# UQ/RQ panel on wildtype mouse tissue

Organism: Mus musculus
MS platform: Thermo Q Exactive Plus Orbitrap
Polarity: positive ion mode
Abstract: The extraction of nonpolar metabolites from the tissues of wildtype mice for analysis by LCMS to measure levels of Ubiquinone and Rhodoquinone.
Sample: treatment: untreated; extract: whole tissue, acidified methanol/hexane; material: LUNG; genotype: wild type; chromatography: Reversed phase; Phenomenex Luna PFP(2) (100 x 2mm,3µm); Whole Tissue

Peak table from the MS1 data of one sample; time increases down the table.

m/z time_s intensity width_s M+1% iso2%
872.468 586 2.7e4 1 - -
672.501 586 2.4e4 12 - -
848.466 586 6.7e4 7 - -
759.435 586 5.2e4 4 - -
943.488 586 4.0e4 2 - -
873.483 586 2.7e4 2 - -
719.568 586 4.9e4 12 - -
799.551 586 3.5e4 5 - -
737.593 586 3.1e4 5 - -
792.974 586 2.9e4 3 - -
819.460 586 2.8e4 2 - -
818.605 586 2.8e4 1 - -
940.459 586 5.1e4 3 - -
720.569 586 3.8e4 16 - -
783.997 586 3.8e4 3 - -
841.587 586 4.1e4 2 - -
835.634 586 3.8e4 1 - -
881.492 586 2.9e4 3 - -
890.444 586 2.7e4 1 - -
762.487 586 2.4e4 2 - -
905.501 586 2.4e4 2 - -
798.570 587 6.1e4 4 - -
798.558 587 6.9e4 6 - -
718.550 587 6.5e4 7 - -
619.309 587 2.3e4 5 - -
815.698 587 5.4e4 4 - -
815.551 587 4.3e4 19 - -
764.235 587 4.0e4 4 - -
764.294 587 3.7e4 4 - -
938.455 587 2.5e4 1 - -
651.533 587 6.4e4 12 - -
865.436 587 3.9e4 5 - -
871.471 587 2.8e4 3 - -
881.518 587 2.6e4 1 - -
870.469 587 2.6e4 7 - -
791.974 587 2.4e4 3 - -
834.598 587 6.1e4 6 - -
818.434 587 4.8e4 4 - -
803.466 587 3.2e4 3 - -
939.476 587 3.2e4 7 - -
655.564 587 3.9e4 12 - -
942.489 588 3.7e4 11 - -
841.430 588 2.5e4 5 - -
841.575 588 4.5e4 11 - -
819.444 588 2.9e4 12 - -
652.536 588 2.6e4 12 - -
818.595 588 2.5e4 2 47 -
817.430 588 2.3e4 2 - -
859.549 588 4.0e4 2 - -
860.426 588 3.6e4 5 - -
890.457 588 3.4e4 10 - -
835.605 588 2.9e4 3 - -
867.453 588 2.8e4 7 - -
764.747 588 3.6e4 9 - -
900.551 588 2.3e4 3 - -
858.405 588 6.6e4 9 - -
943.492 588 3.0e4 5 - -
885.542 588 2.7e4 11 - -
897.478 588 2.4e4 7 - -
764.814 588 3.7e4 12 50 -
653.547 588 3.5e4 9 - -
843.449 588 2.6e4 7 - -
701.562 588 2.3e4 3 - -
809.603 589 2.3e4 3 - -
824.457 589 5.0e4 10 - -
868.467 589 3.5e4 5 - -
852.446 589 2.9e4 2 - -
842.439 589 2.8e4 6 - -
862.407 589 2.3e4 1 - -
941.485 589 6.4e4 12 - -
937.456 590 4.3e4 9 64 -
946.310 590 2.3e4 5 - -
853.446 590 2.3e4 2 - -
745.574 590 2.9e4 9 - -
804.603 590 2.4e4 1 - -
629.547 590 6.1e4 15 - -
718.548 590 4.9e4 6 - -
901.576 590 2.3e4 3 - -
764.232 590 2.7e4 3 - -
850.472 590 3.9e4 9 - -
812.404 591 2.9e4 6 - -
853.433 591 2.3e4 1 - -
840.432 591 2.5e4 12 - -
913.450 591 4.5e4 10 65 -
882.419 591 4.4e4 9 - -
862.411 591 2.9e4 2 - -
888.581 591 4.6e4 15 - -
838.425 591 4.0e4 12 - -
626.519 591 2.7e4 9 - -
762.596 592 6.7e4 9 - -
884.534 592 3.1e4 2 - -
881.422 592 3.8e4 2 - -
795.577 593 2.4e4 2 - -
943.485 593 2.3e4 6 - -
744.555 593 5.1e4 6 - -
819.436 593 2.3e4 1 - -
864.436 594 5.6e4 15 - -
798.573 594 3.4e4 1 - -
860.536 594 3.5e4 7 - -
865.440 595 3.0e4 10 - -
